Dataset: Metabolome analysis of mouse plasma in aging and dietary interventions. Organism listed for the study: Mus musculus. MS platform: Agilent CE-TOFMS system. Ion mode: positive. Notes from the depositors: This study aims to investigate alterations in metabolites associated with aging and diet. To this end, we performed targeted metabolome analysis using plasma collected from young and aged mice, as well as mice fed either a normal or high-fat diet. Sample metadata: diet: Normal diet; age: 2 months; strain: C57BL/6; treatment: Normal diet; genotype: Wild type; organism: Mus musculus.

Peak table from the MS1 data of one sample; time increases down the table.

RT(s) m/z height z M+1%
910 153.031 7.2e3 - -
910 162.990 4.2e3 - -
911 93.053 3.6e3 - -
911 297.239 2.8e3 - -
913 68.019 4.1e3 - -
913 182.033 3.0e3 - -
913 55.037 1.1e4 - -
913 66.019 8.6e3 - -
915 425.212 7.3e3 - -
916 66.983 3.2e3 - -
916 67.266 2.9e3 - -
917 116.996 5.3e3 - -
920 65.958 9.3e3 - -
921 66.182 1.3e4 - -
921 65.893 1.0e4 - -
921 87.080 2.7e3 - -
923 153.031 7.0e3 - -
923 116.991 6.4e3 - -
923 162.990 4.8e3 - -
923 66.935 3.4e3 - -
923 93.053 3.2e3 - -
924 135.027 3.7e3 - -
924 297.245 3.0e3 - -
926 311.254 4.7e3 - -
926 97.211 2.7e3 - -
927 93.049 3.4e3 - -
928 165.014 2.6e3 - -
929 66.775 4.1e3 - -
929 67.262 2.8e3 - -
929 153.035 6.3e3 - -
929 162.995 4.7e3 - -
931 246.210 4.6e3 1 21
932 107.063 5.7e3 - -
932 240.145 3.7e3 - -
933 67.021 3.2e3 - -
933 487.358 3.1e3 - -
935 66.709 4.2e3 - -
936 182.033 3.2e3 - -
937 68.076 2.6e3 - -
937 252.180 1.0e4 - -
937 72.081 8.3e3 - -
939 140.071 3.0e3 - -
939 67.380 2.6e3 - -
942 55.037 1.1e4 - -
942 66.319 7.1e3 - -
943 66.719 4.0e3 - -
943 64.975 2.7e3 - -
945 65.958 9.3e3 - -
945 162.990 4.4e3 - -
945 135.027 3.0e3 - -
946 153.035 6.6e3 - -
947 66.653 4.4e3 - -
947 83.149 2.7e3 - -
947 65.981 9.1e3 - -
947 311.254 4.5e3 - -
948 67.275 2.8e3 - -
949 68.017 4.2e3 - -
949 107.072 3.6e3 - -
950 93.051 3.3e3 - -
951 66.436 5.9e3 - -
951 258.210 4.2e3 - -
952 87.082 2.6e3 - -
953 297.239 3.0e3 - -
955 66.549 4.9e3 - -
955 66.653 4.4e3 - -
955 118.087 3.0e3 - -
955 67.342 2.5e3 - -
957 266.199 4.7e3 - -
957 86.098 3.2e3 - -
957 66.964 3.2e3 - -
960 69.059 6.4e3 - -
961 55.037 1.1e4 - -
962 93.053 3.5e3 - -
963 425.213 6.0e3 - -
964 65.836 1.2e4 - -
964 153.035 6.4e3 - -
964 130.086 5.0e3 - -
964 311.254 4.4e3 - -
964 64.018 3.3e3 - -
964 135.027 3.2e3 - -
965 162.991 4.6e3 - -
967 266.199 5.6e3 - -
967 86.098 4.7e3 - -
968 107.069 3.6e3 - -
969 129.029 4.6e3 - -
971 64.016 3.1e3 - -
971 66.024 9.2e3 - -
971 68.021 4.2e3 - -
972 66.587 4.8e3 - -
973 66.436 5.6e3 - -
973 66.559 4.7e3 - -
974 97.171 4.1e3 - -
975 135.027 3.4e3 - -
975 116.996 5.6e3 - -
977 153.031 7.1e3 - -
977 93.049 3.1e3 - -
977 385.291 2.8e3 - -
978 311.261 4.1e3 - -
979 138.055 3.2e3 - -
980 162.991 4.5e3 - -
